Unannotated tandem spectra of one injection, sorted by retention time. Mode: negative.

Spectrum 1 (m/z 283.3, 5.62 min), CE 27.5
LARGE | 283.3 / 265.2
MEDIUM | 266.2

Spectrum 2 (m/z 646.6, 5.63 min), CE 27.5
LARGE | 390.4 / 616.7 / 365.4 / 364.4 / 617.7
MEDIUM | 391.4 / 614.6 / 406.5 / 615.8 / 263.2 / 598.6 / 627.6 / 366.3 / 628.6 / 347.5 / 392.5 / 237.3 / 407.4 / 599.6
SMALL | 629.6 / 367.4 / 348.4 / 264.2 / 298.3 / 408.4

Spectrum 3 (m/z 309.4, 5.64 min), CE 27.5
LARGE | 291.2
MEDIUM | 309.4 / 292.3 / 209.1 / 154.8
SMALL | 111.1 / 255.0 / 163.2 / 233.2 / 263.0 / 225.2 / 156.1

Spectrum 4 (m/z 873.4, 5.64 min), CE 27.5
LARGE | 741.6 / 726.6
MEDIUM | 752.7 / 811.6
SMALL | 812.6

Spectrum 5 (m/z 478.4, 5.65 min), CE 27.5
LARGE | 281.2

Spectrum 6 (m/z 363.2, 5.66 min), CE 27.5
LARGE | 271.3 / 289.2

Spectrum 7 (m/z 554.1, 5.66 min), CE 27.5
LARGE | 407.3
SMALL | 433.3

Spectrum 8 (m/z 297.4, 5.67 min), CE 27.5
LARGE | 279.3
MEDIUM | 297.3 / 280.3 / 281.2
SMALL | 253.3 / 197.1 / 278.1 / 266.0 / 235.2 / 269.8 / 282.2

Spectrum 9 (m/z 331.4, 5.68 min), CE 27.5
LARGE | 313.2
MEDIUM | 314.3
SMALL | 331.2

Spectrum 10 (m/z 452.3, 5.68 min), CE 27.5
LARGE | 255.2
MEDIUM | 256.3
SMALL | 196.1

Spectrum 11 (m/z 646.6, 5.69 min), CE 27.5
LARGE | 390.5 / 616.7 / 365.5 / 617.7
MEDIUM | 364.4 / 614.6 / 391.4 / 263.3 / 406.5 / 627.6 / 598.6 / 347.4 / 366.3 / 615.7 / 628.6 / 599.7 / 237.3 / 407.5 / 392.5
SMALL | 367.4 / 629.6 / 348.4 / 264.2 / 298.3

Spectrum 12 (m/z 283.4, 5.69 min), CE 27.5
LARGE | 283.3 / 265.2
MEDIUM | 266.3 / 174.1 / 264.1 / 187.1
SMALL | 199.2 / 135.0 / 227.1 / 224.8 / 240.3 / 238.3 / 253.2 / 237.2 / 83.2 / 263.2 / 149.9 / 221.3 / 199.9 / 239.3 / 252.4 / 185.8 / 189.2 / 162.9 / 95.2 / 235.1 / 220.1 / 197.3

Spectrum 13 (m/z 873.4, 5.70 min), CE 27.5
LARGE | 726.7 / 741.7
MEDIUM | 752.6 / 811.7
SMALL | 753.6

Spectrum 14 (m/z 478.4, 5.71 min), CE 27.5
LARGE | 281.3
MEDIUM | 282.3

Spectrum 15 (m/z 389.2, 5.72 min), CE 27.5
LARGE | 297.2 / 315.2
SMALL | 271.3

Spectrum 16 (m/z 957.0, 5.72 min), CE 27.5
LARGE | 478.3
MEDIUM | 281.3

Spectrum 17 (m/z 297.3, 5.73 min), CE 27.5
LARGE | 279.2 / 297.3
MEDIUM | 280.2 / 171.4 / 147.0 / 212.8 / 197.7 / 253.3
SMALL | 199.1 / 174.1 / 201.3 / 224.9 / 215.4 / 167.2

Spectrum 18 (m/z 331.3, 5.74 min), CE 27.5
LARGE | 313.4
MEDIUM | 314.3
SMALL | 331.3

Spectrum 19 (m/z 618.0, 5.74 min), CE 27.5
LARGE | 599.6 / 268.4 / 598.6 / 600.7 / 269.3
MEDIUM | 378.3 / 379.5 / 352.4 / 366.2 / 408.4 / 237.2 / 406.6 / 573.7 / 542.5 / 589.8 / 280.4 / 266.2 / 380.6 / 235.3 / 267.6 / 555.5 / 405.9 / 422.6 / 391.3 / 365.3 / 584.5 / 264.3 / 364.4

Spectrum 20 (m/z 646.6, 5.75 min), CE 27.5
LARGE | 390.4 / 616.7 / 365.4 / 364.3 / 617.7
MEDIUM | 614.6 / 391.4 / 263.2 / 406.4 / 598.7 / 615.8 / 366.4 / 347.4 / 627.6 / 628.6 / 392.4 / 599.7 / 237.2
SMALL | 407.4 / 264.2 / 367.5 / 629.7 / 348.4 / 408.4 / 393.5

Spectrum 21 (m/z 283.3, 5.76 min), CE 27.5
LARGE | 265.2 / 174.1 / 199.1
MEDIUM | 187.2 / 83.0 / 135.0 / 189.2 / 266.3 / 263.2 / 200.1 / 159.2 / 161.0 / 109.0 / 163.2 / 214.1 / 255.4 / 155.0 / 173.1
SMALL | 185.1 / 227.3 / 188.2 / 175.1 / 179.1 / 241.1 / 281.3 / 201.2 / 183.1 / 80.9

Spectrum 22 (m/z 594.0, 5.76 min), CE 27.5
LARGE | 505.4 / 537.6 / 575.2 / 561.7 / 326.4 / 574.4 / 357.1 / 549.0 / 566.5 / 461.4 / 576.3 / 311.1 / 329.3
MEDIUM | 315.1 / 501.5 / 564.7 / 534.2 / 325.5 / 281.6 / 433.5 / 550.1 / 551.7 / 560.4 / 499.1 / 463.1 / 213.1 / 531.6 / 443.1

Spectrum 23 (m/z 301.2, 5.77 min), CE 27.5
LARGE | 257.2
MEDIUM | 203.2
SMALL | 283.2

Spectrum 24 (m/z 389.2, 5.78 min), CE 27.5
LARGE | 297.3 / 315.3
SMALL | 271.2

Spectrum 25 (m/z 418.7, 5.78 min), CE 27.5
LARGE | 385.4 / 401.4 / 327.3 / 311.3
MEDIUM | 386.4 / 221.3 / 191.1 / 399.2 / 387.2 / 328.3 / 302.2 / 375.1 / 325.2 / 193.3 / 301.2 / 343.3 / 391.6 / 402.4 / 285.2 / 388.3 / 418.3 / 342.7 / 313.2 / 283.0 / 222.2 / 205.2 / 403.5 / 286.3

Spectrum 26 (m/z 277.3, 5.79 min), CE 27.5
LARGE | 233.2 / 259.1
MEDIUM | 234.1 / 260.2
SMALL | 179.2 / 257.2 / 275.3 / 258.3 / 261.3

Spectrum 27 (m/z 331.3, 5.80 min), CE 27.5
LARGE | 313.3
MEDIUM | 314.3
SMALL | 331.3

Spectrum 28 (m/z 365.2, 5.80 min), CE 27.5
LARGE | 273.2 / 291.1

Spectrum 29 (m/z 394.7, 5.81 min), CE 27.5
LARGE | 338.3 / 366.5
MEDIUM | 363.3 / 339.3 / 375.3 / 351.3 / 377.3 / 379.9 / 376.4 / 335.8 / 352.5 / 367.4 / 394.3 / 362.3 / 321.1 / 212.3 / 309.3 / 255.0 / 380.6 / 331.2 / 337.5 / 365.6 / 277.2 / 353.3 / 334.4
SMALL | 395.1 / 305.1 / 364.5

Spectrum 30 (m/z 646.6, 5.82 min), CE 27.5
LARGE | 390.5 / 616.7 / 365.4 / 617.8 / 614.6 / 364.4
MEDIUM | 263.2 / 406.4 / 391.5 / 347.4 / 598.7 / 366.5 / 615.6 / 627.6 / 628.6 / 392.4 / 237.2 / 599.8 / 629.7
SMALL | 407.5 / 367.4 / 264.3 / 393.5 / 261.4

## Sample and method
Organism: Rattus norvegicus
Instrument: Thermo Q Exactive Orbitrap
Study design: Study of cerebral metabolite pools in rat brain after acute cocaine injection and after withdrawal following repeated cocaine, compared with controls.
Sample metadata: material: brain tissue; method: negative mode, reversed phase C18-PFP; chromatography: Reversed phase; ACE Excel 2 C18-PFP (100 x 2.1mm, 2um)
Project: Cocaine administration and withdrawal
Repository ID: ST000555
